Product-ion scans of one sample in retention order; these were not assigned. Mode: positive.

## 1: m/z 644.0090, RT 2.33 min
(226.981, 6)
(230.083, 6)
(312.921, 7)
(358.170, 8)
(418.196, 10)
(449.278, 7)
(503.596, 6)
(523.192, 6)
(544.985, 8)
(553.533, 7)
(557.106, 6)
(558.740, 6)
(568.039, 7)
(602.022, 7)
(602.039, 9)
(606.104, 8)
(641.497, 16)
(644.011, 100)

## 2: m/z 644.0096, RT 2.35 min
(126.064, 11)
(135.116, 10)
(139.060, 10)
(187.073, 10)
(216.150, 9)
(232.002, 11)
(384.967, 10)
(432.081, 9)
(452.301, 10)
(460.347, 9)
(488.414, 12)
(496.543, 12)
(509.138, 10)
(520.867, 12)
(585.230, 14)
(598.129, 10)
(602.018, 15)
(644.011, 100)

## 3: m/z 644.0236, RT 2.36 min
(117.075, 32)
(123.119, 33)
(215.141, 61)
(241.086, 33)
(332.221, 41)
(342.144, 52)
(373.737, 49)
(395.173, 37)
(424.973, 33)
(482.102, 34)
(482.431, 52)
(498.081, 38)
(509.557, 39)
(568.582, 40)
(587.882, 35)
(602.022, 35)
(641.011, 100)
(641.927, 39)

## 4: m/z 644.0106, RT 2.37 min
(129.062, 8)
(144.072, 12)
(204.094, 14)
(205.097, 8)
(215.144, 25)
(265.117, 10)
(322.072, 9)
(336.960, 14)
(346.074, 8)
(380.400, 8)
(391.717, 13)
(422.678, 8)
(477.370, 13)
(525.154, 8)
(535.021, 8)
(588.833, 9)
(602.022, 10)
(644.013, 100)

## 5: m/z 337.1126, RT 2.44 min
(84.085, 79)
(100.064, 60)
(101.063, 55)
(115.079, 62)
(140.077, 86)
(147.045, 71)
(168.170, 86)
(177.007, 81)
(188.070, 60)
(234.092, 60)
(250.946, 90)
(273.090, 55)
(274.904, 67)
(291.141, 52)
(297.876, 52)
(304.246, 100)
(313.216, 55)
(335.230, 57)

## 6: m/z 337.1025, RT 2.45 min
(108.060, 54)
(122.075, 50)
(145.025, 63)
(147.049, 46)
(160.008, 67)
(161.070, 52)
(189.073, 48)
(189.127, 54)
(195.019, 50)
(216.931, 52)
(232.874, 54)
(257.062, 57)
(261.982, 100)
(269.162, 74)
(288.984, 78)
(303.069, 65)
(313.106, 63)
(335.162, 89)

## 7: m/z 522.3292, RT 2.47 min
(126.061, 13)
(136.080, 8)
(149.069, 8)
(159.070, 8)
(203.101, 15)
(211.145, 14)
(216.141, 7)
(237.035, 7)
(280.205, 9)
(312.192, 38)
(313.201, 11)
(315.133, 8)
(409.253, 40)
(462.989, 10)
(476.334, 12)
(485.092, 10)
(520.275, 9)
(522.323, 100)

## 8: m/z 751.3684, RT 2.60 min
(126.059, 10)
(138.058, 53)
(168.069, 31)
(169.068, 5)
(186.077, 8)
(199.183, 6)
(204.089, 55)
(205.091, 11)
(294.180, 8)
(312.188, 5)
(366.140, 100)
(367.140, 14)
(545.291, 31)
(589.320, 10)
(670.287, 7)
(670.346, 6)
(670.837, 5)
(671.351, 5)

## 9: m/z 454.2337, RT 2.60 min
(140.068, 13)
(147.050, 37)
(162.951, 7)
(163.040, 40)
(164.044, 8)
(204.107, 24)
(220.100, 42)
(221.104, 16)
(221.130, 15)
(237.104, 9)
(246.130, 7)
(275.150, 7)
(292.203, 34)
(308.198, 29)
(333.963, 8)
(396.075, 10)
(437.212, 9)
(454.229, 100)

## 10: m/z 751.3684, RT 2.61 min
(126.058, 13)
(138.057, 56)
(168.068, 30)
(171.116, 6)
(181.102, 7)
(186.079, 15)
(199.183, 8)
(204.089, 47)
(205.093, 9)
(294.181, 12)
(366.140, 100)
(367.146, 13)
(545.296, 24)
(546.299, 7)
(589.815, 7)
(670.342, 8)
(670.836, 6)
(751.371, 11)

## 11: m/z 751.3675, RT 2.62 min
(126.060, 8)
(138.059, 50)
(144.063, 10)
(168.066, 18)
(181.100, 6)
(186.081, 18)
(204.059, 8)
(204.089, 44)
(234.109, 5)
(366.139, 100)
(367.143, 16)
(528.265, 6)
(545.302, 22)
(546.297, 11)
(589.319, 8)
(670.333, 8)
(670.850, 5)
(751.358, 10)

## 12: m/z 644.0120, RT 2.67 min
(162.048, 11)
(166.049, 10)
(208.073, 12)
(253.015, 12)
(320.151, 11)
(329.145, 21)
(352.660, 10)
(372.106, 10)
(383.971, 13)
(406.006, 11)
(535.855, 10)
(545.690, 10)
(561.114, 12)
(592.947, 19)
(612.178, 13)
(622.023, 18)
(640.302, 10)
(644.006, 100)

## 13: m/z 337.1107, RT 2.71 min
(129.105, 69)
(177.062, 100)
(199.107, 60)
(217.060, 49)
(228.176, 46)
(228.964, 83)
(230.929, 69)
(234.041, 77)
(273.944, 71)
(291.097, 49)
(295.127, 46)
(303.032, 86)
(304.182, 63)
(309.960, 66)
(311.962, 57)
(313.196, 51)
(332.223, 57)
(332.912, 54)

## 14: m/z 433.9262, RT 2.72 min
(86.101, 12)
(110.072, 14)
(119.052, 27)
(127.114, 9)
(147.049, 100)
(204.103, 54)
(214.152, 10)
(221.137, 15)
(227.912, 9)
(275.179, 18)
(276.731, 10)
(292.202, 82)
(299.058, 10)
(347.204, 9)
(363.240, 10)
(363.740, 10)
(396.229, 25)
(413.680, 14)

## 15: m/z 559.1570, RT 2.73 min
(83.019, 6)
(109.032, 11)
(162.058, 100)
(163.066, 14)
(190.052, 47)
(197.048, 7)
(200.962, 7)
(208.066, 16)
(209.068, 8)
(261.059, 6)
(286.812, 7)
(334.091, 22)
(352.105, 8)
(426.242, 7)
(428.858, 6)
(469.090, 10)
(548.169, 6)
(557.232, 7)

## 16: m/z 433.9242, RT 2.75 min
(86.101, 8)
(110.077, 12)
(119.056, 8)
(147.048, 100)
(156.078, 9)
(203.121, 9)
(204.106, 51)
(211.147, 7)
(218.119, 5)
(221.136, 5)
(275.181, 12)
(292.204, 38)
(311.212, 5)
(339.143, 6)
(420.252, 6)
(421.200, 5)
(431.234, 8)
(432.234, 7)

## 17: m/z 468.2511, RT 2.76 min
(86.099, 8)
(117.039, 11)
(121.000, 8)
(125.051, 8)
(125.993, 7)
(145.034, 31)
(147.044, 16)
(177.058, 51)
(233.131, 8)
(234.114, 26)
(242.152, 9)
(275.176, 7)
(292.201, 22)
(305.191, 10)
(322.209, 14)
(339.129, 7)
(385.428, 7)
(468.254, 100)

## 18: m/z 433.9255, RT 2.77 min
(86.101, 3)
(91.059, 3)
(110.078, 4)
(119.052, 11)
(147.047, 100)
(156.078, 3)
(203.120, 6)
(204.104, 50)
(211.145, 3)
(218.119, 5)
(221.129, 8)
(274.192, 6)
(275.175, 16)
(292.202, 47)
(396.229, 4)
(396.911, 2)
(421.204, 2)
(433.931, 3)

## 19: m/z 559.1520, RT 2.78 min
(134.062, 7)
(145.056, 12)
(162.057, 100)
(173.075, 6)
(190.054, 41)
(208.063, 35)
(260.891, 6)
(316.085, 8)
(334.048, 8)
(334.087, 16)
(352.102, 14)
(380.101, 8)
(390.019, 7)
(393.855, 7)
(399.096, 7)
(427.799, 7)
(516.083, 9)
(556.126, 8)

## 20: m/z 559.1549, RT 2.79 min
(116.042, 8)
(155.158, 6)
(162.058, 100)
(163.057, 11)
(190.052, 26)
(208.063, 21)
(280.088, 6)
(290.075, 6)
(316.074, 7)
(328.912, 8)
(334.091, 35)
(352.103, 19)
(361.681, 8)
(399.836, 6)
(438.135, 8)
(446.192, 7)
(498.555, 6)
(559.156, 7)

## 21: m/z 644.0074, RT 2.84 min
(204.088, 11)
(211.120, 8)
(256.101, 8)
(281.854, 8)
(332.979, 8)
(337.212, 8)
(348.957, 9)
(366.145, 12)
(450.486, 9)
(536.591, 9)
(558.447, 8)
(562.924, 8)
(572.996, 10)
(582.991, 8)
(636.436, 8)
(641.016, 11)
(641.522, 9)
(644.016, 100)

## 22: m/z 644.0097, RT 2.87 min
(145.031, 6)
(146.047, 6)
(217.115, 7)
(223.151, 20)
(362.124, 7)
(369.134, 6)
(402.916, 6)
(407.242, 6)
(500.005, 7)
(548.994, 6)
(574.906, 7)
(582.019, 12)
(602.022, 9)
(622.048, 9)
(624.538, 6)
(641.004, 8)
(642.306, 9)
(644.010, 100)

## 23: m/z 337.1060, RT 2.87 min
(120.085, 17)
(147.071, 8)
(176.114, 11)
(180.886, 7)
(197.039, 9)
(204.065, 7)
(213.002, 7)
(246.026, 7)
(247.938, 8)
(251.103, 7)
(261.164, 10)
(262.075, 8)
(293.893, 8)
(306.942, 8)
(312.992, 7)
(319.675, 8)
(331.217, 7)
(337.104, 100)

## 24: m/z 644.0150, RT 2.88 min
(147.048, 6)
(164.114, 6)
(223.154, 10)
(278.915, 7)
(288.014, 7)
(297.925, 7)
(357.022, 6)
(424.063, 6)
(446.767, 6)
(533.439, 7)
(542.778, 8)
(555.673, 11)
(561.134, 8)
(569.131, 7)
(601.004, 6)
(606.435, 6)
(640.985, 6)
(644.013, 100)

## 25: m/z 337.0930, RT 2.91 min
(132.936, 58)
(148.094, 88)
(160.118, 58)
(167.081, 60)
(178.036, 65)
(191.054, 84)
(219.066, 70)
(229.100, 100)
(230.930, 70)
(233.169, 58)
(248.931, 65)
(258.167, 60)
(278.254, 74)
(284.944, 72)
(303.026, 60)
(308.331, 70)
(314.384, 65)
(335.111, 93)

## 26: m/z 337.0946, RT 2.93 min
(104.055, 78)
(110.079, 47)
(117.998, 67)
(120.070, 55)
(120.085, 55)
(127.041, 95)
(156.059, 60)
(170.088, 60)
(175.009, 58)
(203.080, 53)
(244.098, 60)
(249.157, 50)
(260.892, 63)
(295.905, 100)
(296.899, 55)
(302.870, 55)
(314.211, 95)
(330.912, 67)

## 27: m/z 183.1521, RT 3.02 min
(75.031, 5)
(95.019, 4)
(97.973, 4)
(115.985, 4)
(131.978, 9)
(137.969, 4)
(141.962, 13)
(142.968, 5)
(143.089, 3)
(155.967, 8)
(156.142, 100)
(159.975, 15)
(171.071, 6)
(176.989, 12)
(177.981, 11)
(179.119, 3)
(183.152, 52)

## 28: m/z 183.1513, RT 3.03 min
(84.963, 4)
(85.069, 4)
(97.974, 15)
(113.966, 8)
(118.944, 4)
(119.965, 5)
(125.042, 5)
(131.979, 4)
(141.963, 11)
(156.141, 100)
(157.149, 6)
(159.970, 18)
(161.104, 11)
(162.008, 3)
(164.954, 6)
(166.099, 5)
(176.981, 5)
(183.152, 43)

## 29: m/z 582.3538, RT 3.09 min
(113.027, 36)
(183.151, 51)
(195.108, 28)
(211.147, 69)
(215.135, 41)
(280.044, 30)
(298.188, 29)
(312.200, 29)
(321.199, 30)
(367.004, 29)
(383.892, 34)
(385.213, 33)
(405.211, 32)
(405.426, 44)
(436.168, 30)
(495.908, 33)
(579.231, 30)
(582.354, 100)

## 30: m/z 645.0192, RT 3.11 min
(110.077, 44)
(145.051, 80)
(198.019, 52)
(231.037, 44)
(248.029, 55)
(286.859, 47)
(381.979, 47)
(495.570, 47)
(497.290, 44)
(521.804, 73)
(525.077, 55)
(528.668, 58)
(532.623, 56)
(560.935, 66)
(561.934, 48)
(562.797, 53)
(622.056, 50)
(645.029, 100)

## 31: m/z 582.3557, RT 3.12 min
(127.051, 9)
(194.128, 8)
(195.118, 12)
(243.164, 8)
(293.871, 8)
(311.848, 9)
(312.190, 21)
(335.198, 11)
(409.246, 13)
(411.952, 11)
(449.379, 8)
(471.956, 8)
(525.311, 12)
(544.321, 18)
(572.593, 8)
(573.995, 9)
(580.667, 11)
(582.355, 100)

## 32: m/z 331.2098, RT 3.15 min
(104.054, 9)
(155.024, 7)
(187.059, 7)
(197.014, 7)
(215.098, 7)
(228.017, 7)
(230.041, 16)
(235.110, 9)
(266.083, 7)
(267.208, 9)
(271.982, 7)
(274.208, 11)
(291.032, 7)
(305.022, 8)
(306.973, 10)
(329.168, 12)
(329.202, 7)
(331.211, 100)

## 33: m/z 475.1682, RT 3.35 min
(130.089, 6)
(184.092, 5)
(184.107, 8)
(218.027, 4)
(239.126, 7)
(256.122, 5)
(271.128, 5)
(273.186, 4)
(287.994, 4)
(297.119, 4)
(299.141, 100)
(300.137, 12)
(301.148, 6)
(311.223, 5)
(345.951, 5)
(413.502, 6)
(460.463, 4)
(475.173, 11)

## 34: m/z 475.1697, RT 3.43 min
(127.019, 7)
(149.098, 7)
(207.991, 7)
(211.119, 8)
(221.040, 8)
(225.103, 7)
(239.119, 7)
(240.119, 13)
(253.132, 7)
(298.935, 10)
(299.138, 100)
(300.141, 32)
(309.946, 7)
(323.211, 8)
(409.721, 9)
(421.170, 7)
(441.220, 9)
(475.173, 62)

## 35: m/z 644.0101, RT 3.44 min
(166.089, 9)
(177.059, 9)
(190.961, 11)
(213.105, 9)
(297.140, 10)
(306.950, 9)
(310.086, 9)
(327.961, 8)
(342.043, 11)
(355.091, 8)
(526.162, 10)
(538.148, 19)
(604.838, 9)
(604.989, 8)
(641.013, 10)
(641.497, 13)
(642.267, 15)
(644.011, 100)

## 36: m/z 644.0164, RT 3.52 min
(120.960, 8)
(177.064, 9)
(293.103, 9)
(307.000, 9)
(375.984, 8)
(446.737, 11)
(457.217, 8)
(469.132, 11)
(500.004, 10)
(517.655, 10)
(530.708, 9)
(552.108, 9)
(564.602, 9)
(575.144, 8)
(585.584, 10)
(594.421, 11)
(595.087, 8)
(644.010, 100)

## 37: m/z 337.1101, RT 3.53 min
(115.078, 15)
(118.092, 7)
(145.024, 9)
(154.914, 10)
(164.024, 7)
(178.063, 7)
(184.944, 7)
(213.052, 8)
(233.048, 8)
(246.156, 7)
(251.039, 8)
(252.175, 8)
(268.142, 9)
(293.138, 9)
(295.047, 9)
(321.020, 10)
(331.214, 15)
(337.109, 100)

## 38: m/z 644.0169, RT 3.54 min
(137.061, 10)
(177.055, 10)
(214.883, 10)
(219.089, 12)
(238.043, 11)
(242.892, 10)
(262.959, 11)
(281.954, 18)
(288.921, 17)
(430.421, 10)
(451.678, 10)
(530.486, 10)
(553.450, 11)
(571.654, 13)
(582.899, 14)
(586.272, 11)
(641.002, 21)
(644.009, 100)

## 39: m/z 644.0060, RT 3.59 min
(190.119, 10)
(306.942, 13)
(357.840, 9)
(451.056, 9)
(451.880, 10)
(470.265, 9)
(476.786, 11)
(504.270, 11)
(506.449, 10)
(540.182, 14)
(542.117, 10)
(555.185, 9)
(574.124, 12)
(578.467, 9)
(581.004, 9)
(601.377, 11)
(641.350, 10)
(644.011, 100)

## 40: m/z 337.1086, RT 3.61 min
(84.060, 5)
(145.108, 5)
(201.925, 5)
(207.064, 6)
(209.067, 5)
(215.986, 4)
(222.926, 10)
(255.053, 6)
(267.119, 8)
(271.941, 8)
(285.878, 5)
(289.933, 4)
(300.139, 6)
(303.030, 7)
(318.110, 5)
(324.387, 7)
(328.144, 6)
(337.108, 100)

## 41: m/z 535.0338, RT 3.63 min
(167.076, 10)
(188.070, 19)
(189.089, 13)
(191.974, 12)
(201.965, 12)
(269.911, 12)
(293.958, 13)
(302.987, 54)
(319.993, 15)
(321.001, 15)
(348.971, 17)
(349.978, 25)
(363.977, 10)
(439.324, 10)
(477.991, 13)
(481.232, 14)
(522.632, 10)
(535.036, 100)

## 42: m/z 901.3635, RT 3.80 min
(177.057, 15)
(311.182, 9)
(330.746, 9)
(334.016, 8)
(341.091, 12)
(381.438, 10)
(408.109, 9)
(436.495, 11)
(448.028, 10)
(451.107, 9)
(468.229, 10)
(503.262, 9)
(539.217, 8)
(596.141, 8)
(603.088, 8)
(729.198, 12)
(823.056, 14)
(901.362, 100)

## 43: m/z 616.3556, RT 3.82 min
(133.091, 41)
(177.053, 41)
(212.920, 49)
(243.946, 51)
(245.938, 39)
(246.929, 38)
(267.941, 52)
(269.939, 40)
(287.950, 41)
(288.932, 43)
(329.950, 40)
(331.953, 41)
(349.967, 37)
(393.969, 100)
(411.978, 52)
(475.994, 90)
(477.983, 39)
(540.010, 84)

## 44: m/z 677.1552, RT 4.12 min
(80.060, 19)
(89.065, 100)
(102.072, 13)
(113.062, 13)
(124.084, 19)
(133.090, 70)
(146.101, 21)
(155.101, 24)
(168.112, 35)
(177.114, 50)
(188.107, 26)
(199.126, 21)
(221.140, 33)
(243.158, 22)
(254.144, 13)
(265.165, 13)
(324.714, 14)
(351.108, 13)

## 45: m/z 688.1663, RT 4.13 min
(87.050, 34)
(89.065, 43)
(102.073, 29)
(120.084, 18)
(124.085, 23)
(131.073, 14)
(133.089, 100)
(146.092, 15)
(155.099, 20)
(161.124, 17)
(166.093, 12)
(168.112, 11)
(177.116, 55)
(199.126, 19)
(219.126, 15)
(221.142, 60)
(222.146, 12)
(265.164, 17)

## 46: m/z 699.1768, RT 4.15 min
(87.049, 20)
(89.065, 100)
(102.073, 29)
(107.074, 9)
(113.062, 12)
(124.084, 11)
(133.089, 48)
(155.103, 27)
(166.094, 18)
(168.111, 10)
(177.116, 58)
(190.122, 9)
(199.128, 11)
(210.117, 10)
(221.143, 48)
(243.151, 13)
(309.192, 11)
(697.672, 10)

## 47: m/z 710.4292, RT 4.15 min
(80.062, 9)
(87.049, 22)
(89.064, 54)
(90.067, 11)
(102.071, 38)
(117.092, 11)
(124.086, 27)
(133.089, 100)
(146.094, 10)
(155.103, 28)
(166.095, 12)
(168.109, 10)
(177.116, 78)
(190.124, 18)
(199.124, 12)
(210.117, 11)
(221.138, 28)
(243.152, 19)

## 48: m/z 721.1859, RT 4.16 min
(80.063, 19)
(87.050, 35)
(89.065, 68)
(117.096, 16)
(124.085, 29)
(133.091, 100)
(144.079, 13)
(146.097, 28)
(155.102, 38)
(168.109, 29)
(177.117, 90)
(190.122, 16)
(199.129, 65)
(221.138, 53)
(243.154, 28)
(263.147, 15)
(265.165, 22)
(353.219, 13)

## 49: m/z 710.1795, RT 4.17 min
(87.051, 21)
(89.066, 81)
(90.067, 14)
(102.071, 39)
(113.062, 19)
(133.091, 64)
(142.093, 24)
(146.094, 14)
(166.096, 17)
(177.115, 100)
(178.117, 18)
(199.126, 30)
(210.114, 13)
(221.142, 30)
(226.772, 20)
(243.158, 13)
(265.171, 22)
(353.238, 16)

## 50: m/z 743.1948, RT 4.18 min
(80.063, 11)
(87.051, 14)
(89.063, 31)
(90.070, 11)
(102.073, 13)
(124.086, 21)
(133.089, 100)
(134.092, 10)
(144.081, 9)
(155.102, 25)
(168.113, 17)
(177.114, 52)
(199.126, 15)
(212.145, 8)
(219.131, 9)
(221.142, 40)
(239.150, 8)
(353.221, 15)

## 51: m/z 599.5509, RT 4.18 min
(80.060, 20)
(87.050, 20)
(89.064, 100)
(102.073, 32)
(124.085, 44)
(133.089, 81)
(144.079, 20)
(146.097, 26)
(155.103, 20)
(166.094, 17)
(168.110, 20)
(177.115, 64)
(188.106, 16)
(199.128, 17)
(210.115, 8)
(221.142, 22)
(232.130, 12)
(243.150, 10)

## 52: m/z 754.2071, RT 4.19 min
(87.051, 14)
(89.064, 90)
(102.071, 17)
(124.087, 21)
(133.091, 100)
(134.091, 11)
(146.095, 30)
(155.106, 17)
(168.110, 28)
(175.101, 8)
(177.114, 63)
(199.128, 30)
(221.142, 26)
(243.151, 16)
(265.167, 21)
(297.128, 12)
(583.262, 9)
(751.920, 10)

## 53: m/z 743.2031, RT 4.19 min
(80.059, 18)
(87.051, 21)
(89.065, 100)
(102.073, 34)
(117.098, 22)
(124.086, 99)
(133.091, 79)
(134.090, 21)
(146.097, 51)
(155.104, 42)
(166.094, 35)
(168.113, 24)
(177.113, 71)
(199.128, 34)
(221.140, 35)
(265.170, 18)
(287.189, 19)
(353.222, 18)

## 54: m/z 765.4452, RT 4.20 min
(80.060, 17)
(87.048, 30)
(89.064, 100)
(102.073, 46)
(117.097, 15)
(124.084, 32)
(133.090, 85)
(146.098, 48)
(155.099, 11)
(168.110, 13)
(177.115, 52)
(190.120, 15)
(221.140, 48)
(232.135, 14)
(233.794, 12)
(265.165, 22)
(279.822, 12)
(765.442, 14)

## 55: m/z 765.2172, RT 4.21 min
(80.061, 33)
(87.049, 23)
(89.064, 98)
(102.072, 25)
(117.093, 29)
(133.090, 95)
(146.097, 17)
(155.103, 36)
(177.115, 100)
(190.123, 12)
(199.129, 42)
(221.140, 37)
(222.144, 20)
(243.152, 23)
(265.167, 18)
(287.179, 13)
(309.199, 21)
(323.844, 15)

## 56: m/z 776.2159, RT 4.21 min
(80.060, 13)
(89.065, 84)
(102.072, 18)
(117.094, 12)
(124.085, 13)
(133.090, 100)
(137.065, 10)
(146.099, 16)
(155.101, 11)
(168.111, 15)
(175.099, 17)
(177.114, 46)
(199.131, 22)
(221.141, 44)
(232.127, 10)
(243.154, 15)
(265.166, 17)
(299.137, 22)

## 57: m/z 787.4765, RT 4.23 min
(80.058, 23)
(87.048, 24)
(89.065, 66)
(102.070, 12)
(113.065, 18)
(117.097, 9)
(124.084, 26)
(133.090, 100)
(146.099, 25)
(159.107, 13)
(168.113, 18)
(175.104, 12)
(177.114, 66)
(199.126, 31)
(205.150, 12)
(221.142, 37)
(243.158, 16)
(265.162, 20)

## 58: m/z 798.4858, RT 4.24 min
(87.049, 19)
(89.066, 97)
(102.073, 19)
(117.094, 21)
(124.086, 21)
(133.089, 100)
(146.098, 29)
(155.100, 23)
(161.120, 17)
(168.112, 16)
(175.098, 15)
(177.116, 64)
(190.122, 19)
(199.136, 12)
(221.142, 34)
(243.156, 19)
(309.184, 20)
(795.441, 16)

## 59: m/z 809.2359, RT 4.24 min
(87.047, 18)
(89.064, 72)
(102.071, 41)
(111.078, 22)
(117.094, 19)
(124.084, 17)
(133.090, 100)
(146.097, 43)
(155.102, 16)
(168.110, 26)
(177.115, 59)
(190.121, 11)
(199.126, 27)
(221.140, 34)
(243.153, 43)
(265.163, 22)
(287.183, 13)
(344.885, 12)

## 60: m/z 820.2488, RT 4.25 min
(80.061, 15)
(87.050, 45)
(89.064, 76)
(102.072, 21)
(117.094, 15)
(124.085, 19)
(131.073, 14)
(133.088, 100)
(146.096, 24)
(155.101, 31)
(177.113, 79)
(190.121, 14)
(199.129, 36)
(221.137, 34)
(243.155, 34)
(265.164, 30)
(309.186, 20)
(818.728, 13)

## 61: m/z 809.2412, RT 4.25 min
(87.051, 24)
(89.065, 41)
(117.100, 19)
(124.084, 26)
(133.089, 100)
(168.108, 15)
(177.112, 41)
(199.128, 35)
(212.134, 18)
(221.142, 40)
(243.145, 17)
(254.137, 11)
(265.167, 15)
(271.171, 10)
(350.945, 11)
(432.934, 10)
(685.389, 10)
(807.001, 12)

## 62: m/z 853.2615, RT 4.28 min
(87.048, 20)
(89.064, 55)
(102.071, 10)
(124.083, 35)
(131.072, 8)
(133.089, 100)
(146.097, 10)
(155.104, 19)
(168.107, 10)
(177.114, 84)
(190.125, 11)
(199.126, 34)
(212.139, 9)
(221.138, 35)
(243.154, 44)
(265.165, 24)
(287.176, 9)
(353.214, 8)

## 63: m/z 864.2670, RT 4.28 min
(80.061, 18)
(87.049, 14)
(89.064, 91)
(102.073, 21)
(117.093, 18)
(124.084, 17)
(133.089, 100)
(146.096, 18)
(168.109, 21)
(175.096, 22)
(177.114, 96)
(190.124, 17)
(199.125, 42)
(221.137, 28)
(222.146, 14)
(243.154, 25)
(265.164, 31)
(864.255, 18)

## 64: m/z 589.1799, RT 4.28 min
(80.060, 27)
(87.048, 14)
(89.064, 100)
(102.072, 28)
(124.084, 42)
(133.089, 100)
(144.080, 13)
(146.097, 26)
(155.102, 25)
(166.093, 16)
(168.110, 13)
(177.114, 57)
(188.104, 12)
(190.123, 8)
(199.127, 13)
(210.117, 10)
(221.139, 23)
(265.165, 8)

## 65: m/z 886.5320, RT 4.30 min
(80.060, 21)
(87.049, 22)
(89.064, 100)
(102.071, 29)
(113.058, 19)
(117.094, 23)
(124.086, 23)
(133.089, 74)
(146.095, 19)
(155.103, 13)
(177.114, 41)
(199.126, 21)
(221.139, 67)
(243.154, 33)
(265.168, 25)
(639.345, 13)
(853.977, 15)
(885.022, 24)

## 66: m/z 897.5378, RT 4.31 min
(80.057, 13)
(87.047, 35)
(89.065, 72)
(102.071, 25)
(124.083, 21)
(131.075, 13)
(133.088, 100)
(144.083, 15)
(175.097, 15)
(177.113, 52)
(199.128, 23)
(221.139, 33)
(243.153, 18)
(265.163, 21)
(283.171, 12)
(485.284, 12)
(896.030, 19)
(897.547, 13)

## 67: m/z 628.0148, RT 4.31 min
(87.048, 16)
(89.063, 82)
(117.094, 18)
(124.083, 21)
(133.088, 100)
(144.080, 34)
(146.097, 36)
(166.091, 37)
(177.113, 97)
(188.106, 54)
(210.119, 24)
(221.138, 27)
(232.131, 34)
(254.143, 28)
(265.160, 17)
(381.316, 17)
(613.342, 21)
(628.016, 74)

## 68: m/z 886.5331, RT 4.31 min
(89.064, 100)
(117.093, 28)
(124.084, 62)
(133.088, 44)
(155.107, 29)
(168.106, 16)
(177.118, 74)
(199.128, 16)
(221.140, 38)
(243.150, 11)
(251.147, 12)
(254.146, 12)
(265.163, 16)
(266.166, 18)
(309.189, 14)
(461.944, 13)
(485.302, 12)
(634.037, 12)

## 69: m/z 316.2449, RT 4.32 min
(85.032, 21)
(149.062, 5)
(155.147, 5)
(159.127, 2)
(182.017, 2)
(188.955, 2)
(207.937, 2)
(228.914, 2)
(237.010, 2)
(244.096, 2)
(255.156, 2)
(257.175, 6)
(258.851, 2)
(277.140, 4)
(281.993, 2)
(284.136, 2)
(314.230, 3)
(316.245, 100)

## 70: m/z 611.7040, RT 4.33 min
(80.059, 23)
(87.048, 14)
(89.064, 100)
(102.071, 36)
(117.093, 11)
(124.084, 48)
(133.088, 98)
(144.080, 10)
(146.096, 39)
(155.101, 28)
(166.091, 10)
(168.107, 21)
(175.097, 8)
(177.113, 80)
(199.126, 20)
(221.137, 33)
(243.153, 11)
(265.165, 10)

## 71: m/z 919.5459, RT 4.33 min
(89.064, 67)
(117.093, 11)
(131.069, 12)
(133.088, 100)
(155.099, 12)
(161.120, 13)
(168.107, 13)
(177.114, 40)
(199.126, 14)
(221.132, 20)
(265.162, 33)
(299.136, 14)
(309.186, 12)
(310.995, 10)
(897.331, 12)
(917.482, 15)
(917.796, 18)
(917.996, 18)

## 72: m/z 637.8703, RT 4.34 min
(80.059, 24)
(87.047, 15)
(89.063, 74)
(102.071, 32)
(117.093, 12)
(124.084, 41)
(131.072, 10)
(133.088, 100)
(146.096, 35)
(155.101, 24)
(166.091, 15)
(168.108, 18)
(177.113, 76)
(188.103, 12)
(199.125, 22)
(210.116, 11)
(221.137, 32)
(232.129, 10)

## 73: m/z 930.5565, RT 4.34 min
(89.064, 48)
(117.093, 17)
(124.082, 12)
(125.086, 13)
(131.074, 11)
(133.088, 100)
(146.094, 18)
(155.088, 10)
(177.113, 27)
(243.147, 16)
(287.688, 10)
(340.716, 10)
(419.252, 18)
(583.242, 16)
(584.253, 10)
(651.223, 11)
(668.182, 11)
(912.537, 16)

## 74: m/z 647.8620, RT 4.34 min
(80.059, 21)
(87.048, 27)
(89.063, 83)
(102.070, 32)
(117.093, 15)
(124.083, 42)
(133.088, 100)
(144.078, 19)
(146.095, 38)
(155.102, 26)
(166.090, 20)
(168.109, 26)
(177.112, 72)
(188.103, 16)
(199.125, 25)
(221.138, 41)
(232.128, 13)
(265.161, 13)

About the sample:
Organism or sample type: Homo sapiens
MS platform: impact
Extract: ethanol-water (9:1)
Method: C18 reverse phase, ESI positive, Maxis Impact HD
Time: day 6
Clinical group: healthy
Material: feces
Dataset: Malawi Legume Study
Keywords: Stool, metabolomics
Repository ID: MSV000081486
